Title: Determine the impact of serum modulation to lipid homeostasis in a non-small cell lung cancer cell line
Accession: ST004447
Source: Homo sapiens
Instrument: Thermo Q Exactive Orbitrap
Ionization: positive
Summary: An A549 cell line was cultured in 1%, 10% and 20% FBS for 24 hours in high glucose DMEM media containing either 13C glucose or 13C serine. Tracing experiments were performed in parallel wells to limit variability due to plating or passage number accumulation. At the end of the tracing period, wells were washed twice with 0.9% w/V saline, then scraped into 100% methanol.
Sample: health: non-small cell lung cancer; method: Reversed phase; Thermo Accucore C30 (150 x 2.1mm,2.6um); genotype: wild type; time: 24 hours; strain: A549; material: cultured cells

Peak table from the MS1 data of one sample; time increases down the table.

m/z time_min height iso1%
271.169 0.08 8.1e4 -
297.082 0.12 1.4e5 -
261.087 0.45 1.3e5 -
288.921 0.90 7.2e4 -
575.256 1.39 7.5e4 -
541.290 1.66 6.5e4 -
294.191 1.68 8.8e4 -
712.337 1.70 7.4e4 44
366.248 1.70 6.9e4 -
552.274 1.70 6.6e4 -
420.222 1.71 1.7e5 19
350.217 1.71 1.7e5 -
408.258 1.71 1.3e5 -
420.258 1.71 1.2e5 -
408.222 1.71 9.5e4 -
392.263 1.71 8.8e4 -
450.233 1.71 7.1e4 -
466.300 1.71 6.2e4 -
522.326 1.71 6.0e4 -
362.217 1.72 2.2e5 15
406.243 1.72 1.3e5 -
334.222 1.72 1.2e5 -
464.285 1.72 1.0e5 -
352.232 1.72 9.7e4 -
322.185 1.72 8.7e4 -
380.227 1.72 8.4e4 -
478.300 1.72 6.8e4 -
698.358 1.72 6.2e4 -
374.253 1.72 6.1e4 -
384.295 1.73 1.6e5 -
382.279 1.73 1.4e5 18
390.248 1.73 1.1e5 -
404.263 1.73 1.1e5 -
436.253 1.73 1.0e5 -
452.248 1.73 8.8e4 -
462.305 1.73 6.1e4 -
440.321 1.74 2.7e5 22
896.296 1.74 7.6e4 49
1164.285 1.74 6.1e4 40
1036.260 1.75 6.3e4 -
498.363 1.76 2.9e5 23
378.212 1.76 1.6e5 16
448.290 1.76 9.6e4 -
480.280 1.76 6.5e4 -
424.290 1.76 6.1e4 -
604.347 1.77 7.2e4 -
588.316 1.77 7.2e4 -
556.405 1.79 2.9e5 25
630.329 1.79 8.5e4 -
396.295 1.80 2.5e5 -
614.446 1.81 2.5e5 30
338.253 1.81 1.9e5 -
672.488 1.81 1.8e5 36
590.228 1.81 1.7e5 -
484.348 1.81 1.6e5 -
454.337 1.81 1.4e5 21
733.549 1.81 1.4e5 -
554.176 1.81 1.2e5 39
690.499 1.81 1.0e5 -
542.390 1.81 9.5e4 -
285.184 1.81 7.9e4 -
512.379 1.81 7.3e4 -
586.415 1.81 7.2e4 -
304.299 1.81 6.1e4 -
528.374 1.82 1.4e5 28
297.082 1.82 1.4e5 -
508.188 1.82 6.1e4 -
379.237 1.83 7.7e4 35
223.063 1.84 1.5e5 -
371.101 1.85 1.8e5 -
283.069 1.85 1.2e5 -
594.160 1.85 1.1e5 38
660.452 1.85 6.2e4 -
730.530 1.87 1.2e5 -
791.591 1.87 1.1e5 -
480.157 1.88 7.3e4 -
341.108 1.89 1.3e5 -
646.473 1.89 1.1e5 -
271.169 1.89 1.0e5 -
616.427 1.89 8.9e4 -
279.159 1.90 1.5e5 19
267.171 1.90 1.1e5 -
572.398 1.90 1.0e5 -
389.111 1.90 9.2e4 -
434.169 1.90 8.6e4 -
225.043 1.90 7.3e4 -
734.525 1.90 6.8e4 -
790.588 1.91 2.5e5 -
299.061 1.91 1.3e5 -
602.447 1.91 1.2e5 40
355.069 1.91 1.1e5 -
338.341 1.91 9.8e4 -
426.342 1.91 8.9e4 -
788.572 1.91 8.2e4 49
462.352 1.91 7.9e4 -
528.411 1.91 7.1e4 -
484.384 1.92 6.5e4 -
324.216 1.93 7.4e4 -
343.295 1.93 6.3e4 -
514.395 1.94 1.1e5 31
